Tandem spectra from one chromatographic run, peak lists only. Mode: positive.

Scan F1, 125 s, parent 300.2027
- VERY STRONG: 137.0612
- MEDIUM: 122.0385	153.0730
- WEAK: 95.0517	103.0524	105.0309	121.1030	123.0439	131.0502	134.0183	135.0763	141.0541	143.0029	148.0888	149.0594	155.0388	161.0924	163.0750	167.0702	181.0625	182.0718	190.9390	205.0140	210.0709	211.0819	212.0826	213.0922	241.0866

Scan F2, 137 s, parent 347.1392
- VERY STRONG: 211.0758
- STRONG: 153.0561	154.0629	185.0812
- MEDIUM: 125.0609	138.0317	149.0623	155.0659	170.0552	183.0828	186.0860	205.1018	209.0946	212.0772	225.0925	231.0764	233.1006	245.0964	250.0880	251.1057
- WEAK: 123.0462	135.0833	188.0650	219.0854	223.0791	249.0886	257.0773	293.1164

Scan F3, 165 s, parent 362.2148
- VERY STRONG: 181.0494
- MEDIUM: 140.0492	167.0716	182.0546
- WEAK: 82.0742	95.0900	97.0665	111.0852	119.0846	125.1335	130.0437	132.1093	137.0204	137.0600	141.0520	142.0272	148.0815	149.0953	151.1090	155.0685	179.0871	199.0576	212.0825	223.0724	232.0764	253.0853	298.1067	311.2960

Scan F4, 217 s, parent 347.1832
- VERY STRONG: 99.0806	107.0515	123.0787	147.1162
- STRONG: 95.0530	97.0985	107.0870	109.0680	111.0827	121.0638	121.1016	125.0603	133.0668	135.0801	135.1202	137.0588	147.0824	149.0962	161.0950	163.1097	165.1274	179.1111	188.1124	207.1363	217.1310	275.1991	290.1473	347.1815

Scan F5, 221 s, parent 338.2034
- VERY STRONG: 338.2035
- STRONG: 95.0879	111.0811	117.0639	119.0521	119.0869	121.0683	123.0826	124.0733	131.0837	133.1027	135.0821	137.0623	137.0951	151.0797	159.0492	167.0767	175.1391	187.0760	191.1592	206.1190	217.0092	228.0294	247.0894	249.1189	252.0885	270.0927	293.1777

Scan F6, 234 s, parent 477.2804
- VERY STRONG: 251.1630
- MEDIUM: 85.0670	105.0729	107.0873	109.0684	121.1038	124.0888	125.0998	133.1033	149.0977	151.0791	153.0885	161.0975	167.0766	183.0993	227.1300	233.1552	241.1497	249.1433	251.1239	252.1676	265.1129	317.1754	399.3485	403.2483	417.1849	475.2629	477.2747

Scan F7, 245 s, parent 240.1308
- VERY STRONG: 105.0351
- MEDIUM: 77.0415	106.0369	163.0747
- WEAK: 66.9447	91.0554	107.0446	107.0848	109.0961	117.0679	123.0483	124.9977	135.0439	137.0974	139.0795	139.1050	152.1098	155.1018	163.1183	171.0960	205.0483

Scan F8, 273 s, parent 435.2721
- VERY STRONG: 435.2706
- MEDIUM: 125.0955	227.1276	245.1366	433.2563
- WEAK: 79.0554	105.0713	107.0898	109.1009	111.1230	119.0870	126.0888	153.0933	163.1136	171.0986	189.1121	198.0540	207.1362	228.1317	229.1430	230.1459	235.0929	305.1707	317.1736	319.1838	335.1837	361.2324	417.2558

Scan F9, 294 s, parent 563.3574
- VERY STRONG: 563.3534
- STRONG: 561.3384
- MEDIUM: 121.0650	121.0994	123.0822	125.0608	363.2118	445.2054	447.2725
- WEAK: 97.1020	133.0655	133.1000	153.0915	173.1280	193.1217	227.1305	233.1206	251.1199	279.1589	307.1559	319.1852	361.1300	365.2374	379.2093	419.2408	421.2479	504.3085	505.2809

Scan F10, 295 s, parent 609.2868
- VERY STRONG: 609.2880
- MEDIUM: 125.0976	137.0992	139.0842	149.0952	191.0683	191.1082	201.1093	209.0777	227.1283	245.1367	247.2035	389.2425	407.2001	423.2000	435.1995	606.3263	607.3130	607.3330
- WEAK: 111.0803	123.0430	215.0978	275.1985	281.1394	297.2021	371.2401	455.1963	520.3271

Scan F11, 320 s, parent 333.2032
- VERY STRONG: 149.0603
- STRONG: 105.0347
- MEDIUM: 150.0638
- WEAK: 91.0574	93.0752	95.0529	96.0945	105.1023	106.0377	109.0296	111.0538	121.0945	122.1113	143.0887	148.8264	151.0656	152.0653	157.0513	169.0205	171.0329	204.1844	206.1991	219.1088	220.0679	270.2688	284.1542	331.1840

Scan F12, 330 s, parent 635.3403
- VERY STRONG: 635.3400
- STRONG: 249.1099
- MEDIUM: 119.0911	125.0986	127.1127	195.0971	209.1198	227.1265	245.1422	409.2227	411.2397	416.2353	437.2148	447.2348	475.2277	633.3548
- WEAK: 177.0902	184.0782	211.0972	228.1340	251.1105	267.1490	388.2296	391.2059	393.2274	415.2304	428.2227	429.2377

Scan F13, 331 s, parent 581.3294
- VERY STRONG: 581.3290
- STRONG: 227.1300	579.3489
- MEDIUM: 91.0593	107.0867	125.0964	127.0791	135.0819	163.1101	184.0755	190.1142	195.0978	213.1128	245.1385	267.1647	293.2191	309.1571	335.1799	369.2434	371.2527	393.2235	409.2199	421.2224	423.2345	433.2899	439.2654	542.3528	578.3266

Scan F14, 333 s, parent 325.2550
- VERY STRONG: 325.2557
- STRONG: 94.0769	95.0879	111.0958	121.0683	123.0793	133.0679	137.0648	139.1100	153.0475	175.1477
- MEDIUM: 97.0668	120.0908	129.0704	135.0185	135.0565	142.0852	147.1235	171.0378	189.1299	193.1233	196.0972	202.0990	205.1225	209.1198	245.1930	281.0777

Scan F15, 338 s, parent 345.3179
- VERY STRONG: 255.2311
- MEDIUM: 256.2361	282.2808
- WEAK: 81.0754	91.0601	93.0714	99.0431	108.0524	109.1253	119.0901	125.1002	127.0388	137.1231	139.1007	140.1124	156.0398	166.0820	187.0843	199.0447	228.1528	245.0340	255.0504	257.2324	278.2859	279.2877	283.2770	306.2468	327.3118

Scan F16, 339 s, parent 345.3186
- VERY STRONG: 255.2319
- STRONG: 256.2358
- MEDIUM: 282.2786
- WEAK: 92.8870	93.0733	95.0889	101.0568	107.0446	107.0866	109.0899	119.0456	121.1012	145.0631	149.0514	157.0688	163.0770	181.1290	201.1489	206.1591	257.2377	277.1916	283.2820	284.2846	326.3036	343.1864	345.3183

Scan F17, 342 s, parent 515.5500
- VERY STRONG: 258.2790
- MEDIUM: 259.2841
- WEAK: 91.0536	111.0370	111.0807	123.0814	125.0600	125.0957	147.1113	149.0986	175.1187	193.0830	215.1795	217.1617	221.1534	240.2684	241.2764	245.0662	247.1644	260.2958	327.1854	335.1399	335.1873	335.2383	358.2484	401.2250	501.3005	505.7647

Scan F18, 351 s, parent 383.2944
- VERY STRONG: 383.2930
- STRONG: 133.0671
- MEDIUM: 88.9697	106.0743	107.0857	113.9644	147.0843	149.1351	153.0195	167.1040	193.1256	207.1557	212.8227	213.0988	214.1641	263.0840	321.1226	335.1617	336.1943

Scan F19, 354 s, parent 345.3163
- VERY STRONG: 255.2316
- MEDIUM: 256.2350	282.2796
- WEAK: 81.0753	85.1025	91.0544	95.0868	103.0565	106.9972	123.1212	145.1206	149.0962	151.1041	161.0166	171.1128	245.0730	254.7414	257.1887	257.2278	273.1883	283.2876	284.2832	298.3057	302.1689	326.3051	343.4039	345.3161

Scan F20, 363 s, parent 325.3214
- VERY STRONG: 325.3212
- MEDIUM: 281.2992
- WEAK: 83.0605	84.0726	91.0574	93.0714	94.0769	95.0529	95.0879	105.0656	108.0917	115.0128	121.1129	123.0815	123.1168	124.1221	125.1043	159.1252	183.1536	282.3210	296.3045

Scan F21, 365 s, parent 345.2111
- VERY STRONG: 105.0345
- MEDIUM: 106.0384	163.0772
- WEAK: 77.0096	77.0376	81.0726	91.0546	92.0636	95.0530	104.0658	105.0758	109.1035	125.0913	145.1063	163.1158	164.0776	179.0179	193.1219	198.0905	255.2280	263.0826	282.2828	283.2643	298.3049

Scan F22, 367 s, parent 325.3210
- VERY STRONG: 325.3213
- MEDIUM: 281.2943
- WEAK: 91.0574	93.0722	95.0914	105.0574	109.1045	112.1014	115.0889	121.1035	123.1190	125.1013	137.0937	141.0978	149.0962	158.9939	161.0950	173.1333	181.1004	214.8730	223.2071	226.1304	231.2069	267.2627	282.2813	296.3059	310.3133	322.3014

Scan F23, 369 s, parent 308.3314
- VERY STRONG: 308.3318
- MEDIUM: 105.0702	119.0881	138.1143	161.0992
- WEAK: 91.0518	107.0858	109.1045	121.1023	123.1226	142.0794	155.0227	159.0793	163.1107	173.1385	179.1165	193.1206	207.1023	229.1645	249.8171	268.1423	306.3111

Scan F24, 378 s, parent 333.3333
- VERY STRONG: 240.2689
- STRONG: 91.0547
- MEDIUM: 92.0589	119.0867	241.2712	333.3297
- WEAK: 91.0865	103.0544	109.1002	111.1188	116.0680	117.0678	131.9628	191.0771	205.1479	213.2353	233.1426	241.1047	283.3221

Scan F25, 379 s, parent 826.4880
- VERY STRONG: 227.1276	245.1387	313.2735
- STRONG: 483.3686
- MEDIUM: 125.0970	189.1112	228.1313	246.1425	314.2770	484.3695
- WEAK: 97.1012	133.1007	151.1114	153.0958	163.0618	171.1003	184.0736	190.1159	191.1236	217.1471	229.1338	239.2392	247.1400	284.3298	286.3055	315.2782	372.3423	485.3694

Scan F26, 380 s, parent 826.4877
- VERY STRONG: 227.1270	245.1387
- STRONG: 313.2725	483.3679
- MEDIUM: 125.0989	159.1141	189.1123	228.1285	257.2478	284.3298	314.2762	823.4750
- WEAK: 97.1018	99.0488	135.1200	147.1148	149.0987	167.1060	177.0930	183.1004	184.0732	195.1349	203.1123	246.1435	284.2678	285.3365	484.3689	563.2619

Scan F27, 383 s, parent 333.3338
- VERY STRONG: 240.2694
- STRONG: 91.0553	119.0868
- MEDIUM: 241.2706	333.3319
- WEAK: 79.0605	92.0582	103.0557	105.0350	107.0920	118.0715	120.0973	138.1323	151.1189	216.8567	226.0414	231.0858	236.2853	238.0610

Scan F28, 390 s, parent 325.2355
- VERY STRONG: 186.2223
- MEDIUM: 104.0724	184.2055	187.2229	301.1695
- WEAK: 48.0054	113.0967	125.0579	131.0974	137.1356	145.0487	149.0087	150.9280	152.0236	160.9965	173.1372	186.1375	199.1498	226.2556	248.2365	267.2742	283.2560	284.2785

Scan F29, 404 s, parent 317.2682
- VERY STRONG: 315.3726
- STRONG: 314.3711
- WEAK: 93.0744	95.0840	160.0906	176.1413	187.1523	188.1453	189.1195	234.9922	247.1614	260.1740	271.2131	312.3582	313.3670

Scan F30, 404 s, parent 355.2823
- VERY STRONG: 355.2834
- STRONG: 353.3536
- WEAK: 79.0307	93.0714	97.0747	111.0853	163.0293	167.0999	183.1582	283.2701	297.2817	298.3422	309.3276	310.3043	324.3275	335.3625

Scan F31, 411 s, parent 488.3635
- VERY STRONG: 488.3659
- MEDIUM: 95.0857	125.0623	150.1071	165.0966	179.1112	305.1082
- WEAK: 99.0827	99.1203	109.0629	109.1075	111.0757	118.0872	123.1102	124.1199	147.0790	159.1145	163.1459	167.0715	169.0512	173.1304	203.0684	217.1560	219.1767	298.2769	306.1770	353.2044	401.2372

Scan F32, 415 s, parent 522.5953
- VERY STRONG: 522.5957
- WEAK: 80.0482	93.0713	107.0486	107.0898	109.1004	113.1325	121.1032	139.0847	142.0755	149.0979	161.1428	164.1447	173.1331	177.1183	184.0769	191.1078	241.2231	253.1454	270.3143	275.1989	280.2266	283.2606	327.2010	341.2887	380.3120	433.3064	443.0943

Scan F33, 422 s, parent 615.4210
- VERY STRONG: 615.4194
- MEDIUM: 105.0722	143.0362	145.1007	297.2114	317.1887
- WEAK: 85.0303	95.0529	109.1002	111.1314	125.0578	125.0977	141.0946	155.1429	193.1210	275.2849	307.1533	307.2091	311.3022	366.2076	375.3049	377.2806	396.3930	429.2201	439.3215	443.2832	580.3674	603.9175

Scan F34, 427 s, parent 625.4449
- VERY STRONG: 622.0273
- STRONG: 623.0319
- MEDIUM: 215.1436	413.9747	419.3304	437.3435	540.0084
- WEAK: 121.0668	137.1345	143.0842	145.0999	171.1181	173.1317	184.0749	189.1189	199.1487	229.1588	251.1764	265.1975	393.9785	395.3691	409.3433	420.3316	438.2120	438.3468	455.9886	623.4144	625.4417

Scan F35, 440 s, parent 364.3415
- VERY STRONG: 98.1039	105.0706	127.0792	138.1185	151.0968	151.1238	165.1261	229.1615
- STRONG: 95.0850	232.0787	298.3491	319.2028

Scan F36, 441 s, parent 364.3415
- VERY STRONG: 138.1154
- STRONG: 95.0879	111.0475	112.0508	150.8595	151.1091	157.1038	232.0788	362.3083
- MEDIUM: 272.2735	298.3488

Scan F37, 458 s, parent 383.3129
- VERY STRONG: 383.3129
- WEAK: 94.0267	107.0507	111.1146	113.0183	125.0578	129.0465	133.1011	147.0027	176.1148	212.2433	213.2413	214.2526	215.2559	217.1559	297.2808	298.3511	299.3497	311.3091	312.2992	338.3748	347.2971	368.3694	381.3804

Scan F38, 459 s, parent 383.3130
- VERY STRONG: 383.3127
- MEDIUM: 214.2522	298.3466	299.3485
- WEAK: 97.0652	98.9736	109.0982	149.1371	208.0617	223.0975	242.2841	296.3420	311.2931	312.3053	338.3758	368.3851

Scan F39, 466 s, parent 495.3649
- VERY STRONG: 495.3630
- WEAK: 98.1078	105.0690	123.0418	123.0815	126.1023	143.1149	161.1051	165.1696	171.1190	175.1173	175.1463	183.1010	213.1700	218.1520	221.2187	239.1253	257.2272	263.0406	268.3055	283.2630	309.2897	313.2759	364.1871	379.2634	381.2794	382.2784	493.3495

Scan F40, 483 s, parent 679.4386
- VERY STRONG: 679.4385
- MEDIUM: 184.0753	491.3369	676.4805	677.4577
- WEAK: 97.0671	97.1005	123.0439	125.1007	133.0837	155.1082	211.0920	213.1116	225.1068	227.1282	228.1295	249.1139	265.1398	303.1995	311.2960	313.2715	333.1669	423.2009	455.3706	495.2796	505.3509	506.3602	677.5060

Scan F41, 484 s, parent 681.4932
- VERY STRONG: 679.4396
- MEDIUM: 89.0618	97.1025	133.0869	177.1134	211.0905	227.1290	423.1990	491.3357	505.3444
- WEAK: 107.0871	125.0986	131.0723	165.0928	175.0935	189.1152	243.1578	245.1337	265.1653	323.2459	327.1999	421.2388	483.3711	492.3234	495.2627	495.3804	513.3722	678.4665

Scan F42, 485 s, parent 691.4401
- VERY STRONG: 691.4387
- MEDIUM: 209.0789	435.2003	505.3491	689.4595
- WEAK: 107.0874	109.1010	123.0828	169.0862	184.0755	189.1142	211.0952	225.1147	228.1295	251.1233	309.2731	311.2967	347.2213	393.2216	435.1483	436.2002	481.3560	503.3322	503.4154	504.3376	506.3449	533.3787	688.4639

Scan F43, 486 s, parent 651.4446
- VERY STRONG: 651.4431
- MEDIUM: 109.1039	184.0728	211.0943	297.2774	311.2940	395.2026	477.3579	478.3577	491.3341	649.4305
- WEAK: 97.1044	107.0858	135.1154	141.0960	169.0853	178.1131	212.0989	227.1281	309.2768	311.1842	335.2202	393.2201	395.2339	421.3288	441.3718	455.3757	521.3935

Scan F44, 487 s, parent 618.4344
- VERY STRONG: 177.1122	540.0040
- STRONG: 133.0854	283.1723	333.1905	393.9752	419.2285	477.9915
- MEDIUM: 89.0599	109.0994	189.1121	203.1420	227.1312	239.2387	245.1554	313.2734	331.9523	361.2010	377.2088	397.3807	413.9791	428.3629	455.9875	471.3185	597.5740	615.4239	616.4257	618.4414

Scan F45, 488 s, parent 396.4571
- VERY STRONG: 396.4545
- MEDIUM: 254.2523	298.3462	394.4454
- WEAK: 96.0886	97.0632	105.0704	109.1002	131.0847	144.0928	144.1737	147.1186	163.1640	172.2004	198.1887	217.1676	223.2045	247.1988	255.2521	265.2380	299.3488	321.1225	394.2233

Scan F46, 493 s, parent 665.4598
- VERY STRONG: 665.4577
- STRONG: 311.2940
- MEDIUM: 184.0735	211.0933	309.2791	409.2194	505.3467	663.4739
- WEAK: 85.1031	97.1053	189.1156	193.0803	227.1269	283.2625	310.2776	312.2977	313.2723	356.3476	387.2390	410.2190	439.2003	455.3745	477.3549	478.3529	495.2628	496.2646	506.3550	607.3845

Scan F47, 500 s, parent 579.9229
- VERY STRONG: 117.0919	173.1551	577.4064
- STRONG: 118.0958	233.1770	239.2331	255.2341	256.2404	283.2635	284.2663	371.2369	445.3098	577.5820	578.4045
- MEDIUM: 131.0921	161.1379	167.1461	175.1564	190.0155	267.1596	307.1440	311.2213	329.2058	485.3338	505.3395	563.3716	576.6364

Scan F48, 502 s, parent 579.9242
- VERY STRONG: 173.1537	577.4020	578.4083
- STRONG: 115.1116	117.0927	175.1336	227.1686	255.2307	283.2622	284.2628	371.2438	577.5701
- MEDIUM: 123.0769	128.0822	135.0437	175.1540	233.1718	311.2948	313.1734	313.2044	322.1688	367.1454	548.4823	563.4042

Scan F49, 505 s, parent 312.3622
- VERY STRONG: 312.3618
- WEAK: 96.0885	100.0792	102.0918	103.0928	114.0941	116.1072	121.1032	135.1155	136.0476	142.1284	161.0569	175.1092	191.1067	278.8548	310.1410

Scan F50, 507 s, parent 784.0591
- VERY STRONG: 117.0908	157.1217	175.1325	447.2903	505.3374
- STRONG: 115.0770	123.0858	184.0728	195.0986	197.1105	227.1281	233.1775	255.1576	291.1603	331.2083	387.2259	389.2545	425.3063	448.2831	483.2955	563.3727	564.3775	619.4034	621.4211	679.4631	737.5004	781.5286	782.5129

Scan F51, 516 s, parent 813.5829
- VERY STRONG: 117.0921	233.1764	389.2528	447.2935
- STRONG: 175.1347	291.2190	313.1943	505.3334	563.3784	621.4188	679.4594	680.4624	737.5021	795.5406
- MEDIUM: 97.0677	99.0804	175.1132	197.1194	244.1620	368.2766	371.2424	448.2942	506.3350	507.3400	561.3719	622.4257	677.4438	811.5576

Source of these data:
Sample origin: Homo sapiens
Instrument: maXis
Material: hand skin swab
Method: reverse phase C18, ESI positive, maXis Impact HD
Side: Left
Extract: methanol 100%
Treatment: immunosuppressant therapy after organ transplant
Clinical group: transplant recipients, chronic illness
Time: lab visit
Dataset: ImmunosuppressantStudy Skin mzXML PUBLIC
